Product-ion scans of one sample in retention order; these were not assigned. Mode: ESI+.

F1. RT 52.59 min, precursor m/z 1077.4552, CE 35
1023.5315 999
436.9672 220

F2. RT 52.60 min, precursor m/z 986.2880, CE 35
949.1052 534
947.3014 330
946.5867 999
598.0498 186
480.9302 173

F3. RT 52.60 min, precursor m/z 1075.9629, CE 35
1052.4133 103
1049.9303 103
1048.5181 240
1046.5356 109
1012.1135 60
1011.1643 999
494.0483 102

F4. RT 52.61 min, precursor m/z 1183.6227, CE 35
1083.3593 999
951.9452 817
857.2721 624
743.3810 267
697.3514 223
676.9238 244

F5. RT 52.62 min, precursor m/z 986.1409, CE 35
968.6951 564
954.3251 999
855.8073 589
742.4540 308
654.4899 242
404.0914 947

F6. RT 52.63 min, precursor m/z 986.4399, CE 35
978.9259 68
971.2014 999
368.8792 184
295.4240 79

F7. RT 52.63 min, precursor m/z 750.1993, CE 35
742.8012 999
698.4270 401
545.4579 500

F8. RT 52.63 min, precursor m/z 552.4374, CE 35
256.4341 999

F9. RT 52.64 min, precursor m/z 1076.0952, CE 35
1055.5352 679
990.6729 310
935.8489 598
898.5938 999

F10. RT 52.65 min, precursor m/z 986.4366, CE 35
969.0701 999
950.8800 110
948.6665 597
922.6671 76
908.2028 48
900.5304 38
868.1381 134
812.4011 177
441.4457 82

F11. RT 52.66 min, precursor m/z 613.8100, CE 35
595.2361 874
533.0545 542
455.8078 335
368.9329 999
306.1562 623

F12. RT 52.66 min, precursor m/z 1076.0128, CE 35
897.1959 336
865.7728 911
392.8530 999

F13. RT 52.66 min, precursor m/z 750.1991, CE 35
726.1826 999
714.2208 427
606.2686 358

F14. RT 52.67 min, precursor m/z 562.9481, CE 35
555.8721 233
492.6646 202
473.2041 140
314.2361 999

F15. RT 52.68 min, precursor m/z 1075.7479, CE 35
1044.6091 999
1004.8853 806

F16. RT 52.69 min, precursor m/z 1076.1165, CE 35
1047.2104 722
978.5115 390
892.1910 354
804.6294 999
663.8346 178

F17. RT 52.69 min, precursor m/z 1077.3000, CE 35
1058.7898 999

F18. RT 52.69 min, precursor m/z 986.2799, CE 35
940.1140 286
884.0957 999
875.2173 135
807.1838 117
308.8568 382

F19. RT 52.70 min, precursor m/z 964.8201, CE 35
918.0779 999
558.4921 754

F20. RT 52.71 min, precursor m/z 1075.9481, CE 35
1061.8103 195
899.0709 999
819.5911 485
743.5571 388
569.1782 376

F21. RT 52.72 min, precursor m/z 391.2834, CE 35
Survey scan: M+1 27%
382.9391 93
374.3926 470
365.3192 673
357.0244 999
339.3506 307
325.3076 150
279.9716 659
279.2459 166
200.1719 96
197.1027 94
175.1229 282
149.0183 205
140.9837 206
123.1036 143

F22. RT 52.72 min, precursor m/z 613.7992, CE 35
609.7087 113
603.7922 139
586.3276 443
577.6624 999
566.2939 71
555.3970 72
545.0995 238
411.2789 232
275.1017 267
265.2214 161

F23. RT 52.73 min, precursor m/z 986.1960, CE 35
971.2227 101
969.4456 999
967.2734 152
863.5610 321
792.5355 667
643.3939 171
512.4340 203

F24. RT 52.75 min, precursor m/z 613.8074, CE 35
587.1226 999
529.5538 339

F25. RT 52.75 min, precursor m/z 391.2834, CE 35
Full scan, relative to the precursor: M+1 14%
374.9220 452
374.0552 419
351.1070 163
343.0725 215
293.1484 344
279.8140 153
279.1137 296
271.1570 433
237.1776 149
167.0096 140
149.1251 999
140.8954 182
126.9110 83
120.9510 228

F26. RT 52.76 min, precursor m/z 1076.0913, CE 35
1047.1509 999
1034.7844 148

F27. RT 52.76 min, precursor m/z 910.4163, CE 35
895.2828 879
893.9900 999
863.7674 160
686.0638 120

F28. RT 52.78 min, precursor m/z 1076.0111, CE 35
1043.1931 55
1032.1428 104
977.8728 356
754.2189 999
743.8069 133
731.4591 247
660.4767 201
616.4291 492
602.8812 543
418.3947 134
396.7700 115

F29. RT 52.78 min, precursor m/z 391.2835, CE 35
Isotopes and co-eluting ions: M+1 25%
374.7544 601
364.2585 185
356.1293 323
347.0851 216
343.3662 245
342.2568 218
339.0993 163
279.9840 999
278.9165 679
261.0154 177
153.1559 237
150.0505 388
148.9858 915
141.0518 181

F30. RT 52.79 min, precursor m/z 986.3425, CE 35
943.5994 478
942.7504 999
926.4550 640
854.3273 120

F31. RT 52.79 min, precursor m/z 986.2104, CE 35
945.6343 786
742.5743 999
736.3152 305
682.6326 790
566.3418 397
524.6264 121

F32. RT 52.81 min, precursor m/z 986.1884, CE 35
969.7822 356
968.2827 999
965.7217 260
963.5939 973
932.6819 139
924.7130 143
921.7581 240
882.5040 200
824.6901 125
742.2867 399

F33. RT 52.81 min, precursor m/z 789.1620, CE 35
772.0530 999
651.9114 557

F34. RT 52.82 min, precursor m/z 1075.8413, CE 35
1016.0151 749
714.9990 999

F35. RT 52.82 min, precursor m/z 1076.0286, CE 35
1038.3364 144
1037.3730 999
424.6453 153

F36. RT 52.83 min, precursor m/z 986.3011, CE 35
966.0497 266
958.2598 147
944.8704 304
908.4587 193
899.4016 397
844.7035 84
840.3357 167
838.0378 999
820.5967 345
733.4562 186
725.9183 766
668.4610 279
624.7914 416
624.1742 196

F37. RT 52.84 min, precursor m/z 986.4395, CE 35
976.6077 288
959.9301 542
923.8832 467
898.6096 674
897.5282 314
896.3120 843
857.6407 999
763.4890 377
729.9849 484
696.9211 372
668.6519 453
662.5687 270
523.5066 290
512.4510 410

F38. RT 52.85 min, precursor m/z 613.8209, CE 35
606.1074 357
596.1970 999
595.2469 174
567.9407 281
556.9977 161
492.9951 110
463.1884 238
449.3145 109
406.2109 494
373.3317 382
285.1200 303

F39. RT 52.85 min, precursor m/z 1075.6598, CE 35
500.5498 999

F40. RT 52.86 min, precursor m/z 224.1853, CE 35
207.1448 999
203.0661 28
200.8349 82
182.9261 779
170.9704 116
103.0046 25

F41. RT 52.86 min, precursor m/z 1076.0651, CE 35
1039.4773 57
1033.9556 999
921.5449 81

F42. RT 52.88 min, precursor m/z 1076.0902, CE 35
1063.8372 128
1054.0403 340
900.5168 999
869.9574 50
855.7369 68
824.3088 191

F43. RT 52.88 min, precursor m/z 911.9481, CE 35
835.4761 277
834.7524 999
777.4049 146
732.2299 310
514.3568 408

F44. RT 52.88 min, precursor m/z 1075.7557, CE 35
1003.1758 999

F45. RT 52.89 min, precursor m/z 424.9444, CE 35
367.0854 381
351.3948 999
350.2194 349
323.2870 380
295.2034 619
287.0512 515

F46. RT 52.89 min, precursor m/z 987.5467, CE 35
271.9911 317
261.1598 999

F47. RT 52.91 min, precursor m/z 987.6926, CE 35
943.7584 311
877.2527 492
668.2208 999

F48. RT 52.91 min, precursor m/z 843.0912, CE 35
828.9547 999
824.8321 200
815.6601 473
777.5850 172
564.0501 186

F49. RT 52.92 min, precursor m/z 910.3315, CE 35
654.3674 999

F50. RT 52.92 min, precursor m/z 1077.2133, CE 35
1060.7146 471
1059.1962 999

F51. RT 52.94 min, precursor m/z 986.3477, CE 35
981.6461 195
970.9233 894
958.1523 224
944.7240 69
924.5131 999
898.0802 153
755.1563 734
351.7333 167

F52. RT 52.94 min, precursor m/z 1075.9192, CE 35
1072.2258 999
1056.3560 793
1039.2062 574
924.7378 176
910.8462 476
576.6957 402

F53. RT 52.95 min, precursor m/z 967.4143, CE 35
947.4832 999
922.8255 549

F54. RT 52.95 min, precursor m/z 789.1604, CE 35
770.5457 999

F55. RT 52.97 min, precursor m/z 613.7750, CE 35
596.3834 175
576.6658 334
564.5049 999
539.1740 317
381.3263 717
285.0809 366

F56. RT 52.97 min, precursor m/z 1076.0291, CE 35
1060.4496 916
1057.5437 107
1006.9983 247
898.7178 220
863.9783 999
754.7532 464
610.6062 214
302.3017 161

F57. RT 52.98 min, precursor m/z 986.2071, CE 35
965.3883 999
964.5735 447
818.5322 132
725.3484 367
680.0118 61
662.7294 62

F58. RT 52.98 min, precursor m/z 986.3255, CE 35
970.2673 288
967.7783 290
966.5693 79
964.6780 177
962.3468 312
954.6399 579
948.8508 195
942.7406 999
873.6542 190
848.7727 107
796.3486 249
691.3782 106
639.8490 193
604.6683 106

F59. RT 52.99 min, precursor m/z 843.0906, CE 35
825.5649 999
796.2907 521
755.3425 774
726.4398 941
691.7014 242
579.2243 438

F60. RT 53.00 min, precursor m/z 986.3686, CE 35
958.1692 84
956.9436 482
946.5167 999
867.2332 56
743.7324 80
567.8513 21
534.3693 65

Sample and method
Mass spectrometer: LTQ-FT (Thermo Fisher Scientific)
Sample: a blank or control run
Project: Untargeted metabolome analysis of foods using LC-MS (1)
